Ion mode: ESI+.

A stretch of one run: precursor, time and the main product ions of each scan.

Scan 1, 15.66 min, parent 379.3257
| m/z | rel. int. |
|---|---|
| 195.1241 | 100 |
| 195.9125 | 18 |
| 198.9000 | 18 |
| 203.0727 | 78 |
| 216.9248 | 19 |
| 226.9499 | 46 |
| 243.9502 | 17 |
| 251.0641 | 17 |
| 251.8652 | 16 |
| 252.9577 | 19 |
| 254.8903 | 17 |
| 292.9556 | 17 |
| 305.1427 | 19 |
| 318.1049 | 17 |
| 321.2442 | 16 |
| 333.0526 | 21 |
| 337.9729 | 72 |
| 377.3192 | 63 |

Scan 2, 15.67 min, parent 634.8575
| m/z | rel. int. |
|---|---|
| 200.9551 | 5 |
| 225.0530 | 15 |
| 225.0766 | 6 |
| 226.0542 | 8 |
| 226.9527 | 100 |
| 226.9744 | 14 |
| 227.0584 | 5 |
| 227.9557 | 7 |
| 294.9344 | 8 |
| 361.0181 | 7 |
| 361.0351 | 10 |
| 362.9274 | 50 |
| 363.9366 | 6 |
| 430.9123 | 44 |
| 431.9258 | 6 |
| 497.0079 | 7 |
| 498.9012 | 13 |
| 498.9597 | 5 |

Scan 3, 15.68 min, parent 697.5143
| m/z | rel. int. |
|---|---|
| 198.9586 | 17 |
| 216.9291 | 13 |
| 218.9184 | 12 |
| 220.9418 | 24 |
| 225.0523 | 62 |
| 226.9520 | 100 |
| 288.9221 | 16 |
| 361.0314 | 41 |
| 362.9251 | 10 |
| 379.0272 | 11 |
| 395.0203 | 11 |
| 424.9030 | 17 |
| 430.9150 | 16 |
| 430.9253 | 11 |
| 444.9803 | 12 |
| 490.8621 | 15 |
| 564.9786 | 12 |
| 697.5102 | 16 |

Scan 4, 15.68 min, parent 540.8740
| m/z | rel. int. |
|---|---|
| 198.9540 | 10 |
| 200.9514 | 80 |
| 208.8839 | 10 |
| 225.0555 | 63 |
| 226.9547 | 30 |
| 267.1001 | 16 |
| 280.8937 | 11 |
| 327.2035 | 22 |
| 330.8441 | 30 |
| 336.9282 | 100 |
| 353.8061 | 10 |
| 364.7990 | 11 |
| 403.0741 | 9 |
| 404.9170 | 39 |
| 408.0257 | 10 |
| 427.9161 | 13 |
| 469.7983 | 10 |
| 471.0111 | 10 |

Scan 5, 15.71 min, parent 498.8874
| m/z | rel. int. |
|---|---|
| 225.0539 | 23 |
| 226.9523 | 100 |
| 226.9720 | 13 |
| 283.1755 | 5 |
| 294.9321 | 7 |
| 361.0239 | 10 |
| 361.0388 | 5 |
| 362.9260 | 15 |
| 362.9695 | 4 |

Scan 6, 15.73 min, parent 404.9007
| m/z | rel. int. |
|---|---|
| 195.1198 | 28 |
| 195.1462 | 17 |
| 200.9389 | 34 |
| 200.9538 | 100 |
| 200.9671 | 21 |
| 209.9896 | 18 |
| 216.9211 | 52 |
| 225.0714 | 17 |
| 226.9583 | 21 |
| 243.1976 | 19 |
| 243.9478 | 21 |
| 249.0791 | 17 |
| 299.2749 | 17 |
| 339.0286 | 60 |
| 347.2159 | 17 |
| 379.0241 | 43 |
| 379.0391 | 30 |
| 400.3567 | 19 |

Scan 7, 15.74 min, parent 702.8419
| m/z | rel. int. |
|---|---|
| 200.9536 | 7 |
| 216.9248 | 5 |
| 225.0539 | 25 |
| 226.9510 | 100 |
| 228.9520 | 5 |
| 294.9394 | 5 |
| 361.0251 | 12 |
| 362.9276 | 33 |
| 374.8913 | 4 |
| 430.9128 | 59 |
| 430.9496 | 7 |
| 497.0065 | 9 |
| 498.9091 | 19 |
| 503.8847 | 5 |
| 566.8847 | 10 |
| 566.9151 | 5 |
| 634.8794 | 6 |
| 655.9598 | 4 |

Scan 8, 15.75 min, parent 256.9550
| m/z | rel. int. |
|---|---|
| 197.8973 | 90 |
| 209.0833 | 73 |
| 210.0894 | 100 |
| 211.1491 | 100 |
| 213.0083 | 90 |
| 214.9991 | 43 |
| 216.1071 | 43 |
| 216.8977 | 87 |
| 236.1145 | 47 |
| 236.2227 | 37 |
| 237.1624 | 70 |
| 240.0970 | 100 |
| 240.2227 | 93 |
| 242.1103 | 93 |
| 242.2365 | 80 |

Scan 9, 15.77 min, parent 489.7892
| m/z | rel. int. |
|---|---|
| 195.1013 | 11 |
| 197.8952 | 13 |
| 216.9248 | 38 |
| 220.9342 | 16 |
| 225.0461 | 18 |
| 225.0622 | 14 |
| 226.9525 | 100 |
| 226.9746 | 15 |
| 248.0631 | 12 |
| 284.9456 | 17 |
| 288.9257 | 29 |
| 294.9461 | 16 |
| 309.2558 | 12 |
| 312.8438 | 13 |
| 330.8167 | 16 |
| 352.0115 | 13 |
| 355.0056 | 19 |
| 424.0055 | 18 |

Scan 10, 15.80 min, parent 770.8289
| m/z | rel. int. |
|---|---|
| 198.9576 | 6 |
| 200.9512 | 5 |
| 225.0542 | 6 |
| 226.9527 | 100 |
| 294.9407 | 5 |
| 361.0101 | 4 |
| 362.0342 | 6 |
| 362.9261 | 21 |
| 430.9164 | 10 |
| 498.9078 | 21 |
| 566.8920 | 9 |

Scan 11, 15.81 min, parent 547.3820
| m/z | rel. int. |
|---|---|
| 211.0246 | 6 |
| 225.0571 | 9 |
| 226.9507 | 40 |
| 241.0206 | 6 |
| 272.9485 | 8 |
| 278.9664 | 8 |
| 305.1411 | 100 |
| 305.1616 | 16 |
| 307.0094 | 6 |
| 323.1483 | 22 |
| 345.0564 | 7 |
| 361.0320 | 8 |
| 362.9248 | 8 |
| 419.3683 | 6 |
| 435.0555 | 11 |
| 454.7938 | 6 |
| 481.8805 | 6 |
| 489.8063 | 14 |

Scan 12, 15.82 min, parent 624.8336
| m/z | rel. int. |
|---|---|
| 216.9238 | 34 |
| 220.9372 | 13 |
| 225.0554 | 22 |
| 226.9520 | 100 |
| 226.9867 | 10 |
| 265.0477 | 10 |
| 283.2700 | 10 |
| 293.0395 | 13 |
| 352.8998 | 14 |
| 352.9054 | 15 |
| 352.9122 | 16 |
| 361.0136 | 10 |
| 361.0290 | 16 |
| 362.9254 | 22 |
| 420.8791 | 21 |
| 422.8924 | 9 |
| 424.9042 | 12 |
| 430.9190 | 14 |

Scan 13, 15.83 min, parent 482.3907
| m/z | rel. int. |
|---|---|
| 216.9158 | 11 |
| 225.0636 | 18 |
| 225.1219 | 15 |
| 226.9553 | 99 |
| 232.9104 | 16 |
| 247.1718 | 10 |
| 276.9362 | 14 |
| 280.8925 | 13 |
| 283.1765 | 100 |
| 283.1974 | 25 |
| 284.1812 | 27 |
| 313.8112 | 10 |
| 345.0501 | 19 |
| 367.0504 | 15 |
| 409.0227 | 11 |
| 418.4662 | 10 |
| 429.2602 | 11 |
| 441.3262 | 10 |

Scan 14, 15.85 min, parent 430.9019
| m/z | rel. int. |
|---|---|
| 225.0532 | 22 |
| 226.9531 | 100 |
| 226.9685 | 22 |
| 226.9866 | 8 |
| 227.9591 | 7 |
| 227.9683 | 6 |
| 361.0249 | 4 |

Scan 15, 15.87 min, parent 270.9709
| m/z | rel. int. |
|---|---|
| 201.1212 | 14 |
| 217.0262 | 11 |
| 217.1593 | 18 |
| 219.2124 | 11 |
| 220.2063 | 13 |
| 220.9361 | 13 |
| 221.0863 | 13 |
| 225.0534 | 100 |
| 225.0714 | 15 |
| 225.0828 | 13 |
| 225.1081 | 14 |
| 225.2207 | 15 |
| 226.0588 | 26 |
| 226.0692 | 18 |
| 237.1271 | 15 |
| 238.1559 | 10 |
| 253.2495 | 14 |
| 269.0954 | 13 |

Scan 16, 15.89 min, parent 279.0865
| m/z | rel. int. |
|---|---|
| 195.9811 | 6 |
| 196.9424 | 7 |
| 197.0047 | 7 |
| 201.0465 | 100 |
| 201.0734 | 7 |
| 202.0492 | 11 |
| 202.0623 | 7 |
| 205.0829 | 7 |
| 206.9924 | 7 |
| 210.1160 | 7 |
| 210.9712 | 6 |
| 219.0577 | 44 |
| 221.0567 | 7 |
| 225.0553 | 6 |
| 225.1196 | 6 |
| 226.9516 | 7 |
| 229.0504 | 7 |
| 246.0684 | 7 |

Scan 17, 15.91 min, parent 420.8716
| m/z | rel. int. |
|---|---|
| 198.9626 | 12 |
| 216.9252 | 100 |
| 218.9247 | 35 |
| 225.0556 | 25 |
| 226.9443 | 87 |
| 226.9557 | 52 |
| 227.9512 | 21 |
| 239.1485 | 18 |
| 239.1658 | 12 |
| 272.9435 | 14 |
| 283.0632 | 14 |
| 284.9855 | 25 |
| 322.9603 | 21 |
| 323.1347 | 13 |
| 341.2742 | 14 |
| 348.9952 | 12 |
| 355.0106 | 17 |
| 361.0338 | 12 |

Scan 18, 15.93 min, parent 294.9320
| m/z | rel. int. |
|---|---|
| 194.9432 | 9 |
| 197.0219 | 9 |
| 203.0745 | 39 |
| 203.1038 | 11 |
| 225.0531 | 72 |
| 225.0658 | 18 |
| 225.0806 | 8 |
| 226.0563 | 27 |
| 226.9503 | 100 |
| 226.9792 | 8 |
| 246.8639 | 8 |
| 255.8799 | 10 |
| 259.8795 | 9 |
| 260.2275 | 9 |
| 261.1866 | 10 |
| 263.2241 | 9 |
| 266.0131 | 9 |
| 266.0755 | 8 |

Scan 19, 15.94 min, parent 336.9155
| m/z | rel. int. |
|---|---|
| 195.1292 | 19 |
| 195.9254 | 15 |
| 200.9541 | 17 |
| 202.8660 | 21 |
| 225.0558 | 100 |
| 225.8966 | 16 |
| 226.8944 | 27 |
| 235.8794 | 16 |
| 236.8679 | 18 |
| 240.9398 | 19 |
| 241.0182 | 18 |
| 245.1217 | 24 |
| 260.9120 | 14 |
| 270.9720 | 29 |
| 273.8700 | 15 |
| 289.0595 | 23 |
| 295.9317 | 31 |
| 305.1401 | 16 |

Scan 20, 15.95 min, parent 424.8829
| m/z | rel. int. |
|---|---|
| 203.0723 | 23 |
| 220.9325 | 5 |
| 239.1472 | 9 |
| 245.1185 | 100 |
| 245.1481 | 6 |
| 246.1217 | 22 |
| 288.9254 | 21 |

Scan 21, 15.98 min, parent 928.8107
| m/z | rel. int. |
|---|---|
| 225.0508 | 5 |
| 226.9526 | 91 |
| 227.0579 | 6 |
| 227.9534 | 7 |
| 242.9306 | 5 |
| 263.2393 | 15 |
| 337.2725 | 9 |
| 362.9256 | 17 |
| 399.8368 | 6 |
| 430.9129 | 10 |
| 564.8788 | 5 |
| 599.5143 | 27 |
| 599.5390 | 9 |
| 600.5177 | 16 |
| 631.5668 | 100 |
| 632.5680 | 41 |
| 633.5735 | 8 |
| 710.8150 | 5 |

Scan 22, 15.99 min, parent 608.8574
| m/z | rel. int. |
|---|---|
| 198.9601 | 11 |
| 200.9574 | 29 |
| 216.9253 | 11 |
| 225.0549 | 57 |
| 226.9528 | 100 |
| 242.9355 | 10 |
| 265.0469 | 25 |
| 311.0384 | 14 |
| 336.9271 | 90 |
| 337.9296 | 11 |
| 361.0206 | 12 |
| 362.9342 | 25 |
| 404.9163 | 41 |
| 404.9348 | 14 |
| 408.9171 | 11 |
| 472.8979 | 26 |
| 472.9322 | 11 |
| 540.8918 | 15 |

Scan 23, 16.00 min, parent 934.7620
| m/z | rel. int. |
|---|---|
| 200.9584 | 7 |
| 218.9194 | 7 |
| 225.0524 | 6 |
| 226.9522 | 100 |
| 232.8930 | 6 |
| 242.9232 | 15 |
| 294.9424 | 6 |
| 361.0362 | 7 |
| 362.9178 | 8 |
| 362.9331 | 6 |
| 383.9157 | 8 |
| 430.9177 | 12 |
| 599.5007 | 7 |
| 621.4916 | 13 |
| 631.5803 | 8 |
| 632.5722 | 8 |
| 653.5530 | 15 |
| 654.5875 | 8 |

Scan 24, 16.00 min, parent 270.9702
| m/z | rel. int. |
|---|---|
| 198.1214 | 24 |
| 206.1321 | 15 |
| 207.0937 | 20 |
| 212.1379 | 18 |
| 212.1580 | 21 |
| 212.1691 | 14 |
| 213.1245 | 23 |
| 218.9632 | 19 |
| 225.0535 | 100 |
| 225.2207 | 25 |
| 226.0544 | 42 |
| 232.0604 | 14 |
| 233.9531 | 11 |
| 234.1990 | 19 |
| 252.1593 | 22 |
| 252.2395 | 14 |
| 255.1736 | 63 |
| 256.2717 | 48 |

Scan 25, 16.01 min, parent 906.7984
| m/z | rel. int. |
|---|---|
| 200.9597 | 6 |
| 216.9249 | 10 |
| 226.9519 | 100 |
| 226.9737 | 7 |
| 228.9611 | 5 |
| 294.9200 | 5 |
| 294.9398 | 9 |
| 336.9248 | 6 |
| 361.0299 | 6 |
| 362.9251 | 21 |
| 383.0073 | 6 |
| 385.9933 | 7 |
| 430.9101 | 22 |
| 446.8907 | 5 |
| 498.9018 | 11 |
| 566.9001 | 6 |
| 634.8824 | 6 |
| 770.8652 | 7 |

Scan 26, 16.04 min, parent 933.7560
| m/z | rel. int. |
|---|---|
| 198.9514 | 5 |
| 216.9232 | 10 |
| 226.9527 | 100 |
| 242.9264 | 9 |
| 284.9555 | 6 |
| 288.9658 | 7 |
| 352.8925 | 5 |
| 361.0305 | 12 |
| 362.9260 | 21 |
| 363.9472 | 5 |
| 383.8898 | 7 |
| 430.8922 | 7 |
| 430.9160 | 28 |
| 498.9171 | 5 |
| 544.9028 | 5 |
| 599.4877 | 5 |
| 621.4826 | 6 |
| 631.5839 | 6 |

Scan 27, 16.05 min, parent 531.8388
| m/z | rel. int. |
|---|---|
| 200.9454 | 10 |
| 225.0548 | 44 |
| 226.9520 | 100 |
| 226.9774 | 15 |
| 256.9793 | 11 |
| 329.2164 | 11 |
| 330.8125 | 18 |
| 336.8101 | 22 |
| 361.0213 | 15 |
| 362.9258 | 13 |
| 362.9437 | 13 |
| 381.8029 | 15 |
| 395.0103 | 11 |
| 397.0094 | 11 |
| 418.9736 | 11 |
| 426.8058 | 12 |
| 489.8158 | 16 |
| 518.9229 | 12 |

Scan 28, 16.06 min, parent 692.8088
| m/z | rel. int. |
|---|---|
| 200.9549 | 12 |
| 216.9230 | 32 |
| 225.0517 | 45 |
| 226.9519 | 100 |
| 232.9083 | 10 |
| 284.9613 | 10 |
| 284.9903 | 9 |
| 288.9188 | 11 |
| 315.0247 | 9 |
| 361.0312 | 14 |
| 420.8869 | 51 |
| 422.8806 | 9 |
| 430.9167 | 9 |
| 432.9198 | 9 |
| 488.8701 | 17 |
| 489.8921 | 9 |
| 498.9023 | 10 |
| 566.8933 | 9 |

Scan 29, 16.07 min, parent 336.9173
| m/z | rel. int. |
|---|---|
| 196.8832 | 23 |
| 200.9542 | 72 |
| 206.9153 | 17 |
| 225.0537 | 100 |
| 236.8726 | 20 |
| 238.8960 | 18 |
| 245.1204 | 60 |
| 261.0826 | 15 |
| 267.0552 | 16 |
| 269.0427 | 27 |
| 271.0123 | 18 |
| 287.9097 | 18 |
| 289.0595 | 15 |
| 295.9260 | 38 |
| 298.8805 | 19 |
| 303.3084 | 19 |
| 321.3266 | 16 |
| 322.3179 | 17 |

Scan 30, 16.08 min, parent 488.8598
| m/z | rel. int. |
|---|---|
| 216.9243 | 64 |
| 216.9430 | 29 |
| 225.0530 | 75 |
| 226.9619 | 100 |
| 226.9756 | 18 |
| 227.9582 | 22 |
| 306.8887 | 16 |
| 326.1272 | 14 |
| 338.8073 | 21 |
| 352.8858 | 18 |
| 352.9065 | 26 |
| 353.9159 | 15 |
| 398.8695 | 16 |
| 412.7863 | 14 |
| 447.9822 | 14 |
| 471.7738 | 22 |
| 471.8011 | 19 |
| 487.3113 | 21 |

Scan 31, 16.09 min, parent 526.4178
| m/z | rel. int. |
|---|---|
| 198.9595 | 23 |
| 200.9531 | 17 |
| 216.9216 | 16 |
| 225.0531 | 31 |
| 225.0646 | 23 |
| 226.9523 | 100 |
| 252.9680 | 18 |
| 281.9733 | 13 |
| 283.1741 | 12 |
| 327.2007 | 57 |
| 333.0302 | 18 |
| 361.0231 | 15 |
| 363.0569 | 13 |
| 391.2612 | 13 |
| 400.8715 | 12 |
| 507.5127 | 11 |
| 509.3991 | 12 |
| 523.6066 | 16 |

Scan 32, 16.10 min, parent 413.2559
| m/z | rel. int. |
|---|---|
| 195.1676 | 15 |
| 218.9179 | 15 |
| 225.0560 | 63 |
| 226.9354 | 15 |
| 226.9521 | 100 |
| 228.1824 | 17 |
| 231.0937 | 16 |
| 231.1053 | 20 |
| 234.1100 | 18 |
| 246.1068 | 21 |
| 269.0121 | 18 |
| 277.9091 | 24 |
| 278.0021 | 17 |
| 302.1472 | 30 |
| 339.2496 | 16 |
| 343.1347 | 17 |
| 345.0528 | 50 |
| 387.9856 | 22 |

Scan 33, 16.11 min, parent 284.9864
| m/z | rel. int. |
|---|---|
| 194.9987 | 60 |
| 205.0720 | 60 |
| 209.0899 | 57 |
| 209.1519 | 69 |
| 210.9201 | 67 |
| 214.1224 | 62 |
| 216.9329 | 100 |
| 225.0806 | 55 |
| 226.9539 | 74 |
| 229.2149 | 71 |
| 240.1042 | 64 |
| 245.1208 | 69 |
| 250.1869 | 45 |
| 251.2073 | 55 |
| 256.1935 | 79 |
| 266.8726 | 71 |
| 270.0882 | 67 |
| 283.1869 | 55 |

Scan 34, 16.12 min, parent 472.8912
| m/z | rel. int. |
|---|---|
| 197.8888 | 7 |
| 198.9557 | 6 |
| 200.9512 | 100 |
| 209.1320 | 6 |
| 225.0560 | 19 |
| 226.8928 | 8 |
| 226.9543 | 65 |
| 284.9387 | 6 |
| 294.9202 | 30 |
| 336.9248 | 31 |
| 354.9314 | 6 |
| 361.0347 | 6 |
| 387.9845 | 6 |
| 406.0340 | 6 |
| 433.9575 | 6 |
| 442.2625 | 6 |
| 470.3363 | 8 |
| 471.3184 | 6 |

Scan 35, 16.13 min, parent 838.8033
| m/z | rel. int. |
|---|---|
| 225.0558 | 6 |
| 226.9517 | 100 |
| 227.9609 | 6 |
| 242.9261 | 5 |
| 294.9306 | 5 |
| 362.9248 | 15 |
| 430.9138 | 8 |
| 498.9028 | 10 |
| 566.8953 | 13 |
| 634.8843 | 7 |

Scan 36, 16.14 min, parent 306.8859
| m/z | rel. int. |
|---|---|
| 197.8931 | 27 |
| 203.0690 | 38 |
| 203.1169 | 21 |
| 206.8691 | 14 |
| 215.1361 | 26 |
| 224.8578 | 15 |
| 227.8958 | 25 |
| 240.9018 | 20 |
| 244.0363 | 14 |
| 244.9698 | 23 |
| 245.1218 | 100 |
| 245.2335 | 20 |
| 247.1165 | 48 |
| 260.0177 | 19 |
| 261.2212 | 19 |
| 266.2178 | 19 |
| 279.0419 | 21 |
| 290.0937 | 23 |

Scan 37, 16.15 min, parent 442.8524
| m/z | rel. int. |
|---|---|
| 199.1246 | 30 |
| 216.9037 | 40 |
| 225.0599 | 36 |
| 226.9400 | 62 |
| 226.9526 | 100 |
| 242.9161 | 31 |
| 260.1584 | 31 |
| 260.9071 | 34 |
| 272.1702 | 31 |
| 288.9242 | 31 |
| 306.8891 | 70 |
| 315.1604 | 29 |
| 315.1784 | 34 |
| 344.9849 | 53 |
| 349.9052 | 30 |
| 414.9569 | 32 |
| 441.3069 | 71 |
| 441.3343 | 35 |

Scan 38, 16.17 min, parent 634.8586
| m/z | rel. int. |
|---|---|
| 225.0540 | 24 |
| 225.0720 | 6 |
| 226.9540 | 100 |
| 226.9805 | 5 |
| 247.0403 | 5 |
| 361.0285 | 25 |
| 361.0542 | 6 |
| 362.0176 | 5 |
| 362.9270 | 50 |
| 362.9691 | 4 |
| 362.9937 | 6 |
| 363.0341 | 6 |
| 430.9141 | 42 |
| 431.9164 | 5 |
| 498.9084 | 12 |

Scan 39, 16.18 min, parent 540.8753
| m/z | rel. int. |
|---|---|
| 200.9515 | 63 |
| 222.9991 | 12 |
| 225.0563 | 41 |
| 226.9521 | 100 |
| 226.9683 | 14 |
| 265.0511 | 21 |
| 267.0985 | 13 |
| 268.9403 | 16 |
| 269.9474 | 13 |
| 270.9785 | 16 |
| 327.1965 | 21 |
| 328.2044 | 12 |
| 335.0218 | 17 |
| 336.9272 | 81 |
| 352.8999 | 12 |
| 404.9160 | 38 |
| 405.0634 | 13 |
| 407.0228 | 14 |

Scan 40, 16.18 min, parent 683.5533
| m/z | rel. int. |
|---|---|
| 216.9204 | 9 |
| 225.0549 | 27 |
| 226.9518 | 100 |
| 226.9794 | 10 |
| 242.9187 | 11 |
| 242.9303 | 11 |
| 284.9590 | 13 |
| 294.9212 | 11 |
| 361.0309 | 29 |
| 367.0641 | 13 |
| 420.8905 | 8 |
| 430.9111 | 8 |
| 439.2010 | 9 |
| 466.8214 | 8 |
| 495.2599 | 8 |
| 522.0530 | 10 |
| 664.4656 | 8 |
| 683.5572 | 38 |

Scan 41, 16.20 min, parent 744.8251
| m/z | rel. int. |
|---|---|
| 200.9545 | 38 |
| 216.9230 | 16 |
| 218.9209 | 11 |
| 225.0483 | 15 |
| 225.0587 | 12 |
| 226.9530 | 100 |
| 242.9220 | 10 |
| 242.9328 | 8 |
| 253.9508 | 9 |
| 256.9546 | 9 |
| 336.9247 | 15 |
| 361.0310 | 9 |
| 362.9193 | 10 |
| 447.8977 | 9 |
| 472.8932 | 9 |
| 538.9893 | 10 |
| 540.8845 | 13 |
| 608.8823 | 13 |

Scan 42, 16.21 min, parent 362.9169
| m/z | rel. int. |
|---|---|
| 204.9668 | 8 |
| 214.0060 | 8 |
| 217.0105 | 9 |
| 218.8636 | 8 |
| 225.0536 | 100 |
| 225.0921 | 9 |
| 226.0568 | 24 |
| 226.9535 | 82 |
| 227.0046 | 8 |
| 233.1133 | 8 |
| 248.9318 | 8 |
| 259.0682 | 9 |
| 276.9107 | 8 |
| 295.9502 | 8 |
| 296.9913 | 8 |
| 303.0313 | 8 |
| 318.0285 | 10 |
| 360.3652 | 9 |

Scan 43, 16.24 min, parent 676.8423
| m/z | rel. int. |
|---|---|
| 200.9502 | 18 |
| 203.1796 | 5 |
| 225.0522 | 15 |
| 226.9518 | 26 |
| 255.2139 | 25 |
| 263.2381 | 6 |
| 265.0519 | 6 |
| 299.2784 | 6 |
| 311.2784 | 5 |
| 362.9323 | 10 |
| 379.3383 | 10 |
| 381.3542 | 100 |
| 382.3558 | 13 |
| 404.9164 | 9 |
| 421.0215 | 5 |
| 430.9262 | 6 |
| 472.9041 | 8 |
| 540.8851 | 6 |

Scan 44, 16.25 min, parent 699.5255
| m/z | rel. int. |
|---|---|
| 198.9581 | 6 |
| 200.9521 | 11 |
| 225.0562 | 41 |
| 226.9534 | 100 |
| 226.9715 | 21 |
| 242.9252 | 7 |
| 284.9669 | 9 |
| 288.9268 | 7 |
| 293.0442 | 7 |
| 361.0484 | 9 |
| 362.9249 | 18 |
| 424.8982 | 8 |
| 430.9138 | 65 |
| 498.9001 | 22 |
| 518.9855 | 7 |
| 521.0985 | 7 |
| 564.9835 | 7 |
| 566.8856 | 7 |

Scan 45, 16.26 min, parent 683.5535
| m/z | rel. int. |
|---|---|
| 200.9511 | 25 |
| 216.9242 | 20 |
| 225.0532 | 21 |
| 226.9528 | 100 |
| 226.9727 | 18 |
| 320.9519 | 9 |
| 332.9102 | 10 |
| 352.8967 | 11 |
| 362.9274 | 18 |
| 381.3557 | 15 |
| 383.3596 | 14 |
| 419.0037 | 10 |
| 430.9188 | 17 |
| 440.2016 | 10 |
| 476.9137 | 10 |
| 498.9056 | 20 |
| 560.9753 | 10 |
| 656.1526 | 13 |

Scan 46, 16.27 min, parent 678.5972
| m/z | rel. int. |
|---|---|
| 200.9483 | 13 |
| 225.0526 | 13 |
| 226.9537 | 23 |
| 255.2114 | 28 |
| 257.2274 | 10 |
| 263.2390 | 8 |
| 297.2613 | 9 |
| 299.2730 | 5 |
| 311.2760 | 8 |
| 379.3422 | 5 |
| 381.3535 | 100 |
| 382.3563 | 30 |
| 383.3640 | 6 |
| 404.9182 | 6 |
| 472.9107 | 7 |
| 495.2736 | 6 |
| 551.3347 | 5 |
| 661.5978 | 7 |

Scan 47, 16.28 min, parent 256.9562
| m/z | rel. int. |
|---|---|
| 198.1214 | 61 |
| 199.1570 | 67 |
| 199.9614 | 100 |
| 202.1232 | 85 |
| 203.1758 | 76 |
| 206.9946 | 97 |
| 209.0789 | 73 |
| 227.0877 | 64 |
| 229.1616 | 52 |
| 239.1918 | 52 |
| 241.0943 | 88 |
| 241.1252 | 39 |
| 241.1609 | 73 |
| 241.2322 | 70 |
| 246.2798 | 30 |

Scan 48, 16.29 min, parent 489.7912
| m/z | rel. int. |
|---|---|
| 200.9552 | 17 |
| 216.9255 | 84 |
| 218.9216 | 18 |
| 225.0540 | 25 |
| 226.0554 | 19 |
| 226.9523 | 100 |
| 226.9792 | 14 |
| 232.9053 | 13 |
| 272.9422 | 16 |
| 284.9533 | 35 |
| 284.9856 | 19 |
| 288.9280 | 27 |
| 301.8067 | 19 |
| 327.0056 | 18 |
| 352.9011 | 15 |
| 443.8511 | 14 |
| 452.9669 | 14 |
| 457.0708 | 13 |

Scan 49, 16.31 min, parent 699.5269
| m/z | rel. int. |
|---|---|
| 198.9576 | 9 |
| 216.9180 | 7 |
| 225.0522 | 43 |
| 226.9517 | 100 |
| 226.9885 | 6 |
| 248.8790 | 6 |
| 267.0974 | 9 |
| 288.9229 | 11 |
| 294.9370 | 9 |
| 361.0264 | 17 |
| 362.9218 | 8 |
| 424.8977 | 7 |
| 430.9181 | 54 |
| 430.9486 | 7 |
| 444.9720 | 5 |
| 483.9592 | 5 |
| 496.9953 | 5 |
| 498.9091 | 13 |

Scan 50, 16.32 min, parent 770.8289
| m/z | rel. int. |
|---|---|
| 200.9525 | 4 |
| 225.0537 | 14 |
| 225.0680 | 6 |
| 226.9519 | 100 |
| 226.9949 | 4 |
| 228.9609 | 5 |
| 243.9433 | 4 |
| 256.9661 | 4 |
| 333.0294 | 5 |
| 362.9245 | 15 |
| 378.9051 | 4 |
| 430.9152 | 25 |
| 498.8982 | 22 |
| 566.8649 | 5 |
| 566.8868 | 10 |
| 634.8245 | 4 |
| 634.8723 | 12 |
| 702.8646 | 5 |

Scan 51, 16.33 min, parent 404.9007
| m/z | rel. int. |
|---|---|
| 195.1246 | 14 |
| 200.9533 | 100 |
| 210.9757 | 10 |
| 225.0498 | 19 |
| 238.9078 | 9 |
| 239.1681 | 9 |
| 265.1025 | 9 |
| 270.9720 | 9 |
| 303.0392 | 9 |
| 311.0324 | 12 |
| 321.0084 | 9 |
| 330.0117 | 9 |
| 333.0339 | 9 |
| 338.9649 | 10 |
| 339.0523 | 12 |
| 339.2271 | 11 |
| 356.9241 | 12 |
| 379.0137 | 17 |

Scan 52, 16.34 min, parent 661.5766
| m/z | rel. int. |
|---|---|
| 198.9573 | 14 |
| 200.9548 | 11 |
| 218.9214 | 8 |
| 225.0540 | 55 |
| 226.9506 | 100 |
| 293.0552 | 8 |
| 294.9266 | 10 |
| 346.9450 | 8 |
| 359.9992 | 10 |
| 361.0378 | 11 |
| 362.9283 | 24 |
| 422.9695 | 8 |
| 430.9128 | 8 |
| 455.0048 | 7 |
| 498.9038 | 9 |
| 524.8552 | 9 |
| 526.9119 | 8 |
| 592.9205 | 22 |

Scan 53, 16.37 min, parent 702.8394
| m/z | rel. int. |
|---|---|
| 225.0563 | 14 |
| 226.9521 | 100 |
| 227.9571 | 6 |
| 265.0448 | 10 |
| 294.9402 | 6 |
| 361.0302 | 21 |
| 362.9269 | 29 |
| 363.9268 | 5 |
| 430.9142 | 79 |
| 430.9579 | 8 |
| 431.9190 | 5 |
| 432.9159 | 6 |
| 498.9094 | 24 |
| 566.8898 | 12 |
| 700.5526 | 5 |

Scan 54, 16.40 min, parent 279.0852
| m/z | rel. int. |
|---|---|
| 196.0090 | 13 |
| 201.0279 | 11 |
| 201.0483 | 100 |
| 203.0711 | 9 |
| 209.0789 | 9 |
| 209.9142 | 9 |
| 213.1223 | 12 |
| 219.0618 | 43 |
| 220.0579 | 30 |
| 221.1751 | 10 |
| 223.2059 | 11 |
| 225.0555 | 25 |
| 237.1766 | 12 |
| 239.1634 | 11 |
| 240.1872 | 10 |
| 250.2765 | 9 |
| 277.0789 | 12 |
| 277.2296 | 21 |

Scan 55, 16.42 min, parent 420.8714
| m/z | rel. int. |
|---|---|
| 216.9265 | 64 |
| 218.9171 | 37 |
| 225.0438 | 14 |
| 225.0546 | 15 |
| 226.9534 | 100 |
| 226.9769 | 21 |
| 232.9124 | 25 |
| 239.1547 | 25 |
| 267.1753 | 12 |
| 283.1714 | 12 |
| 284.8793 | 12 |
| 290.9390 | 12 |
| 309.0513 | 12 |
| 323.9663 | 12 |
| 368.8534 | 12 |
| 390.9875 | 13 |
| 406.9136 | 12 |
| 419.2450 | 30 |

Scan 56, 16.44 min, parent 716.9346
| m/z | rel. int. |
|---|---|
| 198.9565 | 11 |
| 200.9517 | 19 |
| 216.9162 | 10 |
| 225.0588 | 27 |
| 226.9518 | 100 |
| 226.9828 | 13 |
| 250.9148 | 10 |
| 256.9635 | 21 |
| 311.0386 | 16 |
| 346.9871 | 10 |
| 346.9952 | 12 |
| 362.9284 | 30 |
| 430.9186 | 21 |
| 442.8745 | 10 |
| 446.8943 | 12 |
| 489.9096 | 10 |
| 540.8938 | 10 |
| 583.8763 | 12 |

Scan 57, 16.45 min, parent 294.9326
| m/z | rel. int. |
|---|---|
| 203.0706 | 30 |
| 204.0786 | 16 |
| 205.0566 | 7 |
| 221.1159 | 6 |
| 222.1482 | 8 |
| 225.0525 | 100 |
| 226.0528 | 28 |
| 226.9485 | 61 |
| 226.9861 | 16 |
| 227.0185 | 7 |
| 227.0407 | 14 |
| 232.1420 | 7 |
| 246.1981 | 8 |
| 249.0864 | 9 |
| 253.9491 | 9 |
| 262.0432 | 8 |
| 264.1239 | 9 |
| 277.1477 | 7 |

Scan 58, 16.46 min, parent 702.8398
| m/z | rel. int. |
|---|---|
| 200.9558 | 6 |
| 216.9263 | 7 |
| 225.0522 | 25 |
| 226.9527 | 100 |
| 227.9547 | 6 |
| 265.0470 | 4 |
| 294.9407 | 13 |
| 306.8985 | 5 |
| 361.0266 | 7 |
| 362.9295 | 32 |
| 383.0183 | 5 |
| 430.9140 | 46 |
| 432.9352 | 5 |
| 498.9056 | 9 |
| 566.8785 | 11 |
| 566.8965 | 8 |
| 619.0618 | 5 |
| 700.5638 | 5 |

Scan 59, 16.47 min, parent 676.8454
| m/z | rel. int. |
|---|---|
| 200.9526 | 56 |
| 225.0543 | 20 |
| 225.0793 | 19 |
| 226.9544 | 97 |
| 226.9714 | 15 |
| 255.2094 | 14 |
| 329.2419 | 18 |
| 333.0269 | 21 |
| 336.9272 | 26 |
| 361.0352 | 19 |
| 362.9265 | 19 |
| 381.3559 | 100 |
| 382.3538 | 24 |
| 404.9184 | 52 |
| 472.9070 | 16 |
| 474.9395 | 19 |
| 489.4215 | 15 |
| 495.2693 | 32 |

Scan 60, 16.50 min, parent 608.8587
| m/z | rel. int. |
|---|---|
| 200.9522 | 45 |
| 225.0531 | 56 |
| 226.9507 | 100 |
| 226.9688 | 13 |
| 232.9112 | 9 |
| 257.2487 | 17 |
| 270.9761 | 9 |
| 293.0396 | 9 |
| 294.9221 | 10 |
| 311.0384 | 19 |
| 336.9283 | 69 |
| 361.0316 | 26 |
| 362.9237 | 13 |
| 404.9133 | 64 |
| 430.9108 | 10 |
| 472.9050 | 46 |
| 489.8221 | 15 |
| 540.8836 | 11 |
